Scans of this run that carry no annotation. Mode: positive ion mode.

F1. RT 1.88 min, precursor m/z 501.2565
157.136=16.7  183.160=10.2  185.127=41.0  195.077=12.4  203.103=100.0  204.110=10.5  241.080=11.8  247.054=13.5  282.145=15.1  283.086=12.6  297.129=16.5  299.137=19.5  299.167=60.5  300.172=11.3  317.008=11.0  317.148=69.6  318.151=10.2  339.169=11.0  339.244=10.5  484.242=15.7  485.174=9.9  499.217=10.2

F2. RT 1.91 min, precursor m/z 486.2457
84.045=2.5  86.096=2.7  131.115=7.2  147.074=2.5  152.060=2.4  170.118=2.9  223.097=3.5  225.101=2.9  225.139=2.2  226.115=3.9  242.150=16.2  244.143=2.2  245.073=4.9  245.112=100.0  246.119=6.3  247.100=2.2  276.119=2.2  304.164=2.4  318.180=2.4  347.057=2.2  452.231=2.3  486.252=21.2

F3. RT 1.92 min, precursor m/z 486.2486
138.127=6.2  189.125=7.4  208.057=6.0  209.092=12.4  213.138=6.4  229.155=29.8  237.080=8.4  242.149=39.8  244.096=6.5  245.112=100.0  246.116=9.9  285.124=5.8  285.183=7.0  287.103=5.9  292.113=7.1  299.139=6.9  313.125=6.0  355.146=11.7  356.162=6.2  371.890=7.6  404.158=7.0  486.252=34.5

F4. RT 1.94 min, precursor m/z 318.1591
84.042=25.3  86.095=40.9  99.079=29.1  102.048=24.9  120.081=30.5  130.065=25.8  132.102=50.2  143.123=35.2  171.109=31.0  183.102=28.2  186.074=54.9  189.122=73.7  204.102=27.7  221.093=36.6  254.126=29.6  254.152=68.1  257.153=35.7  281.109=28.2  282.145=39.9  283.148=31.0  300.155=100.0  301.159=66.2

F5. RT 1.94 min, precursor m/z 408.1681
147.078=22.7  167.036=26.0  167.070=25.6  188.983=23.1  191.065=18.2  193.076=20.8  193.137=14.9  197.105=15.2  206.091=14.9  213.126=46.9  216.088=16.0  223.096=34.6  233.081=27.5  237.056=28.6  245.108=100.0  246.118=49.8  249.107=14.9  251.126=15.2  261.102=18.6  263.056=20.1  265.137=21.9  310.117=23.8

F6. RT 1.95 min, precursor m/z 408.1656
116.070=9.3  136.075=7.7  147.044=7.1  188.073=10.2  204.074=7.7  213.122=14.3  217.137=7.2  223.090=7.7  229.119=9.3  234.108=8.7  234.131=13.7  235.059=9.9  245.113=100.0  246.112=22.6  259.094=8.6  259.144=7.8  261.113=8.0  265.068=7.8  268.137=7.5  281.033=7.7  286.106=9.5  298.081=6.8

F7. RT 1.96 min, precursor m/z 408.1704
91.051=9.8  127.051=9.2  148.069=10.5  181.070=11.9  195.052=10.5  213.128=12.1  215.131=10.5  221.075=16.1  229.112=18.2  231.109=14.2  233.130=19.2  234.087=13.6  245.069=10.5  245.110=100.0  246.117=23.4  261.116=67.7  265.181=9.8  271.126=13.8  339.145=10.9  343.138=10.0  387.249=10.7  390.080=9.0

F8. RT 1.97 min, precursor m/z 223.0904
115.081=10.7  130.038=7.5  159.048=13.3  166.127=9.4  201.095=7.5  204.134=11.8  223.092=100.0

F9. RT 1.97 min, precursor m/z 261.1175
86.092=64.0  90.054=43.3  95.048=36.9  119.044=52.2  132.095=79.3  133.103=50.4  143.096=67.6  157.134=100.0  167.012=48.7  167.076=37.8  183.094=41.5  207.074=46.9  225.114=46.0  227.103=40.5  231.142=52.2  239.053=43.3  243.096=50.4  243.134=81.1  243.240=63.1  244.121=44.2  244.154=51.3  245.098=73.9

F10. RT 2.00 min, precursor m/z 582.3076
129.103=100.0  180.075=16.3  212.102=12.8  215.141=36.8  239.145=17.2  240.094=16.5  240.137=23.1  250.112=14.1  255.087=13.2  256.090=14.5  259.092=15.0  262.191=14.3  343.247=21.6  350.187=13.2  368.184=24.7  383.120=13.0  384.166=13.2  385.110=21.8  410.172=14.8  465.239=31.5  498.191=15.4  564.320=17.6

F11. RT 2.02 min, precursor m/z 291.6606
129.100=26.9  145.087=18.3  163.089=17.5  167.041=18.7  167.077=20.5  170.062=15.7  185.110=22.0  188.070=20.9  190.079=24.6  207.105=16.8  211.036=19.8  215.137=62.0  226.159=20.9  239.148=58.6  240.097=33.2  240.135=100.0  247.058=25.8  267.147=17.9  273.173=17.5  275.160=17.2  280.201=18.3  283.155=21.3

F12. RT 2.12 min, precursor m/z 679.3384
110.071=41.8  155.092=22.4  201.091=15.1  244.127=96.8  249.099=23.5  266.124=100.0  288.100=22.2  288.120=21.3  299.169=16.4  305.141=18.3  306.138=20.9  315.146=20.5  323.146=23.5  332.147=24.6  333.148=33.4  391.209=15.5  408.240=63.1  436.226=99.6  437.213=16.2  676.284=25.4  677.273=28.7  677.301=20.9

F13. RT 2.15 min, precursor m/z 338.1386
85.050=13.3  102.053=94.3  130.052=45.7  143.118=27.6  148.060=90.1  150.075=13.7  157.092=21.4  167.084=41.3  170.045=13.7  185.086=22.3  200.078=15.9  217.084=32.2  227.070=22.9  235.094=38.6  244.129=100.0  245.075=44.8  276.168=13.7  288.104=14.8  298.133=19.2  316.142=15.9  326.136=17.0  332.148=32.3

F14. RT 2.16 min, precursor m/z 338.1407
102.053=88.3  130.051=38.5  131.032=13.6  139.084=11.6  143.117=29.7  147.076=11.3  148.061=100.0  149.064=13.8  157.097=25.0  185.091=16.1  199.071=26.6  217.081=20.4  218.085=20.2  227.062=35.9  227.087=11.8  235.087=31.6  244.131=67.9  245.077=64.3  298.138=22.9  314.122=12.0  326.127=14.9  332.146=18.2

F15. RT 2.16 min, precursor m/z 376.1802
109.073=4.2  116.058=9.7  116.072=15.0  120.081=4.0  136.078=10.7  143.118=4.3  205.125=6.9  217.105=3.5  233.128=80.5  234.127=8.7  235.145=8.9  245.080=10.3  261.044=3.4  261.122=100.0  262.125=13.8  263.075=3.4  263.135=9.5  270.184=4.8  279.134=21.4  330.096=3.4  346.101=4.5  376.184=51.2

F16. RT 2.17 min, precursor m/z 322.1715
120.078=32.1  127.072=9.1  143.925=3.2  166.081=9.6  174.109=8.8  183.194=4.4  219.142=45.4  220.148=15.8  223.107=42.7  224.118=8.9  236.124=7.5  243.072=7.7  244.144=6.7  245.111=6.8  247.142=100.0  248.153=13.7  249.140=13.3  260.200=5.8  261.128=7.5  283.265=4.6  304.160=12.1  322.172=29.1

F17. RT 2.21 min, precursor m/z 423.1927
134.045=5.8  159.085=5.2  169.067=5.7  172.117=4.9  184.071=4.3  185.141=4.3  195.103=7.9  203.109=4.3  222.984=5.1  223.051=9.4  223.092=100.0  223.129=4.7  224.095=16.7  225.072=8.5  225.104=31.8  226.117=4.8  245.060=4.3  292.162=4.3  304.071=4.3  374.202=4.3  421.249=5.7  423.198=4.6

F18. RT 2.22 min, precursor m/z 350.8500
86.097=18.0  110.074=13.3  116.066=18.9  117.077=10.1  133.063=11.8  155.090=18.2  182.075=10.1  183.160=12.5  213.120=100.0  213.971=10.3  222.132=10.9  226.109=12.7  233.101=11.8  237.140=15.0  244.136=10.5  245.089=12.2  249.099=32.6  255.153=10.5  266.124=40.6  295.130=11.8  349.126=10.7  349.182=50.2

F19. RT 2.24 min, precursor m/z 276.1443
110.075=44.5  116.067=100.0  119.085=28.6  132.064=23.8  144.116=25.5  155.072=25.1  155.094=28.2  162.038=39.6  163.039=24.2  173.062=31.7  185.165=24.2  188.068=85.9  189.080=38.7  195.095=24.7  205.096=63.0  207.140=32.6  227.134=29.1  249.095=33.5  251.077=28.6  251.145=25.5  259.128=26.0  266.125=48.0

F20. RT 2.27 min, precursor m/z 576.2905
116.069=11.3  120.082=12.9  155.096=17.2  207.122=9.9  217.120=34.7  226.119=12.3  229.150=10.7  235.119=34.0  236.121=12.5  245.127=13.6  263.142=17.0  266.127=41.4  267.127=9.3  313.161=11.2  314.171=100.0  331.162=13.1  350.136=11.2  363.180=29.6  372.196=9.4  428.208=28.1  500.241=16.7  576.290=50.3

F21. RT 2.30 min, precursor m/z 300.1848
86.089=10.4  95.047=4.6  116.068=100.0  117.073=19.4  157.132=30.6  164.973=6.0  175.117=5.9  181.085=7.3  183.126=6.0  185.092=5.5  185.128=56.8  186.129=13.8  189.128=6.4  205.097=4.6  207.102=8.1  209.100=5.3  227.116=4.6  227.174=5.6  257.261=7.0  283.169=9.0  285.183=5.6  292.110=5.6

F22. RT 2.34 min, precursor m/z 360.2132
118.085=73.9  126.057=24.3  130.089=25.2  139.073=23.9  156.085=27.0  169.089=23.4  176.081=31.9  181.051=54.9  182.053=30.1  197.125=61.1  213.117=50.4  215.135=64.6  225.119=31.0  243.088=33.2  243.125=76.6  286.087=28.8  296.207=25.7  342.215=31.4  345.126=25.2  345.150=34.1  358.196=36.7  360.208=100.0

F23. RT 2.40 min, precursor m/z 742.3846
171.114=19.5  175.064=4.3  175.107=12.1  181.090=7.3  215.139=19.9  225.156=4.1  227.087=3.1  241.071=3.9  252.131=3.1  263.146=6.8  288.192=100.0  289.195=8.0  297.138=4.7  338.126=4.6  339.179=3.9  367.162=4.3  455.211=77.5  456.217=15.6  501.153=9.0  576.190=3.3  578.289=2.9  742.390=13.6

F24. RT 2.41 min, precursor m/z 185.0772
84.959=3.6  91.053=3.4  104.103=1.4  110.034=3.8  122.106=3.8  125.057=14.8  125.135=1.0  131.082=2.7  142.959=3.9  149.094=2.5  153.060=9.3  154.065=14.2  163.110=1.5  166.090=4.1  167.106=3.7  168.136=4.8  169.083=2.1  170.060=4.2  185.081=100.0

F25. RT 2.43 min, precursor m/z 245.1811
81.066=5.6  86.096=43.0  95.047=9.4  96.042=5.0  128.080=4.0  132.025=4.4  132.102=11.3  153.090=8.9  163.106=4.3  171.079=4.1  184.100=6.1  193.120=6.2  198.132=7.6  210.119=4.6  211.137=9.9  212.140=5.3  227.077=4.3  227.119=4.1  229.138=10.2  230.134=4.1  236.123=4.7  245.185=100.0

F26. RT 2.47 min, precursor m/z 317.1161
167.068=5.2  178.061=7.6  181.084=8.8  182.060=4.8  185.083=12.1  194.055=16.9  197.081=45.9  201.127=5.3  208.061=6.7  209.080=100.0  210.082=6.9  220.073=5.5  221.080=4.9  225.070=5.0  227.091=30.3  235.100=14.4  251.092=27.0  263.089=29.2  272.143=5.8  281.105=66.7  282.107=5.5  299.112=12.4

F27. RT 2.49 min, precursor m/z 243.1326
84.042=8.4  86.092=5.5  87.042=4.4  101.055=4.4  109.059=5.9  123.080=4.7  129.064=5.0  130.042=4.6  132.101=16.5  144.091=3.5  153.129=5.1  163.108=4.6  179.095=3.5  191.103=3.7  197.122=24.8  198.127=8.8  199.095=4.1  209.156=3.9  225.114=8.3  227.118=6.4  229.149=3.5  243.129=100.0

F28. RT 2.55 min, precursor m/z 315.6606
84.045=34.5  102.054=34.5  129.071=35.8  129.101=100.0  132.104=40.6  141.091=43.6  147.077=75.8  201.120=33.3  202.125=33.9  205.095=33.3  215.143=36.4  220.047=38.2  221.076=35.2  226.115=35.2  240.131=67.3  244.129=65.5  251.095=40.6  272.129=68.5  281.135=72.7  293.143=33.3  297.169=40.6  299.201=35.2

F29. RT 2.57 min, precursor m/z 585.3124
101.066=8.7  169.133=7.7  197.127=14.7  199.110=7.2  214.157=5.3  215.135=8.9  226.118=27.0  227.101=18.6  229.115=11.5  229.150=6.1  242.150=8.2  247.128=6.2  307.178=5.3  325.184=10.5  328.224=4.6  339.200=13.2  344.180=100.0  345.184=20.8  385.245=25.1  438.270=5.1  486.255=20.7  487.267=4.9

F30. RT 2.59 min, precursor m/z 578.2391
175.089=64.6  181.069=8.9  183.152=17.6  199.072=20.8  203.084=57.8  215.133=10.3  245.077=20.4  245.108=11.3  247.129=15.2  261.080=15.7  330.206=24.7  331.160=9.2  332.125=32.3  358.157=13.6  376.171=31.3  428.213=17.5  447.153=30.3  448.161=9.6  457.218=11.7  575.278=49.1  576.281=17.7  578.244=100.0

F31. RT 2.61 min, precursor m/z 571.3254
169.135=5.7  171.113=6.1  181.047=3.6  213.124=3.4  215.137=43.2  216.140=5.7  245.116=14.0  268.160=4.1  272.162=20.0  283.100=3.0  286.183=3.6  287.175=4.8  297.127=3.5  299.106=3.2  315.174=3.7  328.217=3.2  344.181=3.7  367.224=2.8  385.192=4.4  385.242=100.0  386.249=23.5  387.250=6.0

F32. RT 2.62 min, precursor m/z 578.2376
127.085=46.9  132.100=26.1  175.090=100.0  183.149=44.3  184.148=17.3  203.085=86.4  204.082=19.3  227.066=33.6  245.076=61.6  245.113=28.6  247.073=20.2  247.126=43.0  261.089=20.8  316.184=18.5  330.201=91.9  332.128=57.2  376.170=63.2  428.211=21.2  447.157=45.5  560.244=35.4  575.281=67.5  576.274=42.4

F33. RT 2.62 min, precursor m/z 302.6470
84.044=7.4  91.056=6.1  102.055=14.4  114.056=3.9  116.069=100.0  117.074=4.7  136.072=15.2  169.133=6.9  170.055=3.9  170.134=3.9  197.126=11.1  227.099=18.4  228.107=4.0  231.109=6.5  233.126=18.2  242.149=6.0  245.107=4.5  261.124=31.5  262.126=9.0  265.120=5.8  285.123=4.5  301.108=6.2

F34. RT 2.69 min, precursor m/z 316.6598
86.095=74.5  127.086=35.1  130.062=33.1  132.081=16.2  132.099=35.3  141.102=25.5  156.074=16.2  175.091=100.0  183.153=17.2  188.073=45.1  197.093=16.7  203.086=37.0  209.123=18.4  241.108=16.4  265.139=25.7  281.136=20.1  283.165=17.7  284.128=22.1  299.123=16.7  302.118=22.8  302.153=51.0  303.154=41.9

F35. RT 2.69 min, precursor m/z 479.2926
110.070=5.3  138.064=1.9  167.081=3.6  178.132=7.2  179.128=2.8  185.090=2.9  211.148=3.4  223.156=37.8  224.156=5.7  229.157=12.7  230.158=3.0  233.093=4.1  243.075=2.4  244.168=5.4  245.131=2.3  251.091=2.6  251.150=59.4  252.153=3.4  281.129=2.2  342.231=2.1  477.229=100.0  479.294=55.0

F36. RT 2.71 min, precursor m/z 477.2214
101.110=6.7  107.049=6.3  110.070=6.7  141.085=7.8  156.067=6.2  167.078=17.9  178.132=12.9  183.154=6.3  186.125=9.2  223.156=58.7  229.154=31.1  233.070=10.5  233.092=11.8  234.113=8.5  244.163=24.3  251.150=100.0  252.152=11.4  261.092=12.5  295.099=7.3  365.689=6.2  391.232=9.4  415.219=6.6

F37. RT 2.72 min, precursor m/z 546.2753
116.070=4.5  171.076=4.0  183.149=13.7  211.144=11.1  233.128=50.1  234.136=6.4  244.168=6.9  247.074=3.9  261.123=52.5  262.126=6.7  268.163=4.6  279.135=14.8  283.153=5.0  286.174=7.7  300.193=51.7  301.188=7.2  344.125=5.3  376.187=100.0  377.192=18.4  378.186=4.8  431.227=15.7  457.212=5.9

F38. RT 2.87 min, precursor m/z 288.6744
86.096=4.5  87.101=1.4  110.070=36.7  116.070=100.0  117.072=5.7  122.077=1.4  138.069=1.5  175.102=2.8  175.148=1.6  178.132=15.7  181.109=2.0  189.122=1.6  193.065=1.4  200.071=1.6  206.121=1.5  211.150=1.8  223.154=22.7  224.165=3.7  239.082=1.6  251.150=42.0  252.151=6.7  269.143=1.4

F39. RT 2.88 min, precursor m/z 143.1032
83.088=4.3  84.970=1.2  91.052=6.3  96.859=3.3  97.102=50.5  98.064=9.0  98.106=3.4  99.078=4.1  107.087=4.4  125.068=1.8  125.097=100.0  126.084=3.2  126.102=11.6  128.061=2.8  133.972=2.9  143.105=81.4

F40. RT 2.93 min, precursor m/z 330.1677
102.053=10.4  116.070=4.3  120.082=3.3  130.048=3.4  141.102=3.4  143.120=7.7  148.058=20.6  149.060=7.2  169.094=9.8  171.111=30.0  172.111=3.3  199.104=3.8  208.069=4.3  217.133=33.5  218.136=6.3  227.102=17.4  245.113=100.0  246.115=13.7  268.164=36.4  269.167=6.7  274.162=4.2  316.173=5.9

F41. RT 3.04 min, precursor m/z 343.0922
97.027=4.2  97.065=4.0  133.064=2.1  143.107=2.0  145.049=2.1  155.070=1.9  163.075=2.7  181.050=100.0  182.053=12.2  183.053=2.7  185.165=2.1  199.018=1.8  199.062=11.1  213.160=3.9  229.154=2.1  230.116=3.0  243.137=4.6  297.115=3.3  309.161=1.9  325.091=11.0  326.097=3.7  341.191=5.8

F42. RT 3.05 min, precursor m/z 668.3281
183.152=4.5  184.108=19.5  195.075=13.7  201.127=15.4  212.104=73.5  213.100=5.3  215.146=5.4  229.155=100.0  230.162=20.5  239.138=8.6  243.133=11.7  264.141=5.1  267.135=5.1  309.145=9.6  325.195=4.7  326.172=6.3  343.206=7.2  422.238=5.1  423.236=9.7  440.249=79.8  441.255=20.4  651.334=4.5

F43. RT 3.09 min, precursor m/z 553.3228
126.051=1.0  141.099=1.6  155.118=1.0  181.044=1.5  183.111=1.7  195.112=2.7  200.137=12.3  201.144=1.6  228.133=5.4  229.154=26.5  230.155=6.2  245.110=1.1  267.130=2.0  267.154=3.7  268.153=1.1  310.160=1.2  311.143=1.1  325.191=3.2  326.207=100.0  327.209=20.4  328.211=2.1  345.126=1.1

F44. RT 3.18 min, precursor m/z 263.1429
94.069=1.8  97.099=7.4  98.101=1.8  107.083=4.3  123.074=1.7  125.059=1.9  125.096=14.3  135.078=2.6  143.109=3.4  153.078=2.7  171.102=13.6  185.142=2.2  189.113=39.2  190.118=4.0  201.105=2.0  227.127=96.5  228.126=8.9  229.135=3.7  231.075=1.8  245.139=100.0  246.143=12.2  247.147=2.3

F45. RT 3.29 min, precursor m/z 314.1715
86.094=23.3  149.064=9.6  156.085=12.8  192.078=10.8  201.127=9.8  217.131=100.0  218.136=33.2  229.151=61.9  230.151=17.4  245.077=14.5  245.129=54.5  246.126=16.2  271.166=11.1  274.155=10.3  277.138=24.1  284.146=13.8  295.150=9.8  295.188=9.9  297.170=11.5  302.147=15.7  310.190=11.3  312.222=10.3

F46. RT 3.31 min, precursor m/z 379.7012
102.053=26.3  118.065=10.0  118.086=100.0  120.077=9.9  143.118=57.1  169.096=12.7  169.134=9.3  171.112=68.0  199.105=29.6  217.135=98.6  218.138=11.5  227.071=10.7  227.103=51.2  229.119=30.0  245.129=75.0  246.135=12.2  247.133=12.0  268.165=50.4  316.166=18.6  326.173=13.3  344.182=60.4  345.181=11.9

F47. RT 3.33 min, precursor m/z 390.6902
136.077=29.9  141.064=15.5  143.117=31.3  167.070=16.0  169.096=15.3  171.111=100.0  172.114=19.1  185.166=18.6  201.116=16.0  204.132=16.0  217.135=20.7  226.128=16.5  227.100=23.3  227.176=16.2  235.145=25.2  241.081=16.7  257.155=23.3  263.142=17.4  267.072=16.7  323.671=17.4  371.217=18.6  389.190=19.5

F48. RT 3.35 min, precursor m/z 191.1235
99.080=47.3  100.086=2.5  107.090=2.2  109.064=1.0  117.090=11.2  123.046=2.9  126.099=2.0  173.118=100.0  174.105=4.1  187.001=1.4  191.125=9.2

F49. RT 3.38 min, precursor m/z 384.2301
89.058=65.6  92.049=16.3  133.086=42.5  147.078=25.7  166.045=16.8  169.139=16.0  175.095=20.2  177.114=97.9  185.166=22.8  204.106=16.3  213.158=18.6  220.107=15.5  221.117=16.0  226.120=16.3  229.079=15.7  229.153=16.0  244.125=100.0  245.128=18.6  265.153=18.6  283.172=19.9  310.221=23.1  353.090=16.3

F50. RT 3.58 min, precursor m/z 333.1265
137.059=84.8  138.063=1.9  151.071=2.0  165.069=2.6  167.069=100.0  168.072=11.2  179.065=2.7  197.053=1.9  201.093=1.9  210.126=1.9  269.139=2.0  272.090=1.9  277.179=2.2  286.092=2.0  288.105=2.1  303.121=13.0  304.119=2.7  314.151=2.6  315.123=6.6  317.166=2.1  331.116=2.3  331.155=2.4

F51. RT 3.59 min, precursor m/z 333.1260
123.041=2.7  127.085=2.7  137.060=39.3  138.062=9.1  167.034=4.5  167.070=100.0  168.074=4.0  169.078=2.6  177.092=1.9  179.067=3.3  183.080=2.2  197.067=2.2  225.092=2.2  227.108=2.3  243.101=2.5  245.072=2.1  288.100=2.7  302.116=2.6  303.123=11.5  304.120=3.4  315.127=6.3  331.142=2.1

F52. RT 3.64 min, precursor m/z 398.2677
89.059=26.3  97.065=31.3  103.079=78.3  109.062=37.9  133.095=29.8  143.110=27.3  147.099=51.5  159.041=33.8  170.077=36.4  173.123=35.9  175.107=31.3  177.105=39.9  181.082=26.8  251.163=27.8  267.173=31.8  287.172=26.3  296.994=27.3  339.104=31.3  351.222=32.8  381.253=100.0  392.105=26.3  396.229=52.0

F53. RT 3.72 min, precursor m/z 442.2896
103.074=90.8  133.088=37.0  147.101=37.5  167.106=15.7  173.115=49.2  207.096=28.1  217.136=20.1  228.113=22.8  229.094=16.5  229.155=100.0  235.144=61.7  236.163=17.4  245.127=35.8  263.139=84.5  283.150=19.6  286.174=46.7  313.063=16.2  344.181=16.7  383.231=43.3  399.212=44.3  425.283=31.0  440.249=18.9

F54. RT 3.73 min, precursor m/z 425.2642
103.075=100.0  104.077=12.0  116.070=12.2  121.062=12.2  129.093=30.6  131.073=12.2  133.032=13.2  133.086=13.4  147.097=39.4  165.091=11.1  172.054=11.3  177.109=22.4  191.129=11.5  193.120=12.2  217.118=11.1  230.153=16.1  246.076=12.4  341.223=11.9  407.196=14.7  410.221=14.7  423.189=12.4  423.236=15.5

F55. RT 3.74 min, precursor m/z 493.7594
89.058=26.6  116.070=61.2  133.086=100.0  136.075=12.1  175.099=11.5  177.113=26.2  195.124=13.9  199.096=9.4  221.141=15.2  235.142=11.1  236.152=13.1  239.135=10.3  240.167=8.9  243.124=10.9  263.139=23.6  283.174=20.7  287.148=9.3  309.188=8.5  327.202=22.7  337.221=19.5  383.237=8.8  415.248=11.7

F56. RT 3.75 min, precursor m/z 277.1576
93.065=3.7  111.079=12.7  121.099=6.1  129.090=3.3  139.074=5.3  157.086=8.8  157.127=5.5  167.105=7.8  168.114=4.8  173.080=4.3  185.119=17.5  186.121=3.1  195.102=7.1  203.127=49.5  204.132=4.8  213.113=27.4  214.111=5.7  231.122=25.3  231.161=5.8  232.129=7.5  259.153=100.0  260.154=9.8

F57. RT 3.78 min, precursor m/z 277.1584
111.082=8.7  121.098=22.4  129.089=12.6  134.104=9.0  139.077=22.2  149.021=6.2  157.131=11.0  167.107=60.4  175.093=11.9  176.101=7.2  177.089=10.0  185.116=75.4  195.099=31.0  203.130=31.0  213.113=50.4  217.086=6.2  231.103=7.6  231.130=19.2  231.156=23.3  259.153=100.0  260.158=7.7  260.166=7.5

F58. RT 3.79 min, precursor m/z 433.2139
91.042=11.2  107.050=41.5  131.050=11.7  169.076=12.2  173.092=18.3  187.111=21.9  203.070=18.3  207.137=14.1  220.110=11.7  235.100=12.8  243.096=14.3  294.214=13.2  305.154=11.7  307.169=100.0  308.177=44.3  349.176=27.1  350.182=12.8  361.185=21.2  363.190=11.5  379.193=23.5  413.211=13.7  415.175=12.0

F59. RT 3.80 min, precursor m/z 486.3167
103.072=33.7  110.977=34.2  117.090=55.8  129.092=50.0  133.084=33.2  147.104=100.0  173.025=53.7  173.114=42.6  210.847=30.5  211.095=56.8  213.108=32.1  239.134=40.0  261.130=49.5  263.162=34.7  275.133=30.5  293.176=41.6  298.119=32.6  303.160=48.9  335.121=33.2  471.216=42.1  483.256=55.8  484.220=39.5

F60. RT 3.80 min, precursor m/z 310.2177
103.075=74.4  113.096=20.5  123.041=27.6  131.089=23.0  147.102=100.0  148.104=23.7  165.087=27.6  166.131=21.4  171.110=18.8  183.096=18.8  191.109=21.1  199.069=18.2  209.153=21.4  211.135=20.8  234.123=17.9  235.160=29.5  275.137=23.7  291.155=18.5  292.180=19.5  293.090=21.8  293.181=18.2  293.214=32.2

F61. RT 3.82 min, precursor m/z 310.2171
103.075=63.4  109.068=24.6  135.088=13.4  147.102=100.0  160.136=18.6  161.107=17.2  163.036=16.4  175.122=20.5  178.989=16.1  182.098=23.2  190.111=18.6  202.125=16.9  219.012=13.9  227.168=27.3  249.107=16.7  251.124=13.9  251.195=17.2  275.202=33.3  293.180=27.1  293.217=15.3  298.070=14.2  310.217=69.9

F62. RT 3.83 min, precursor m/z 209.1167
79.894=14.2  93.033=13.7  95.080=30.6  97.064=17.2  99.080=20.1  105.076=26.1  107.050=12.9  109.066=15.8  109.100=10.3  121.089=10.3  124.084=15.3  135.113=60.9  139.084=15.0  145.099=21.6  149.058=21.1  153.088=21.9  163.110=100.0  164.115=12.7  173.128=29.0  181.122=49.6  191.070=23.7  209.113=56.0

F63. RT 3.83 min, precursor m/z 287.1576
94.069=11.8  103.074=10.9  109.061=11.8  115.071=10.7  123.067=14.4  123.083=12.3  163.108=18.6  165.066=12.5  173.098=11.1  175.112=15.5  181.124=15.5  184.099=13.0  187.106=11.8  209.114=11.1  209.154=13.0  218.101=17.4  225.112=16.0  227.126=100.0  263.167=10.7  268.149=14.4  271.199=16.0  285.103=14.8

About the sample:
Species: Mus musculus
MS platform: maXis
Preparation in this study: Mouse samples and SA113 culture extracts (EtOAc/CHCl3 or MeOH) analysed by LC-MS on a maXis qTOF instrument.
Group: G3
Dataset: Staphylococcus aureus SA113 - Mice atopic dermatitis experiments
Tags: atopic dermatitis, Staphylococcus aureus
Repository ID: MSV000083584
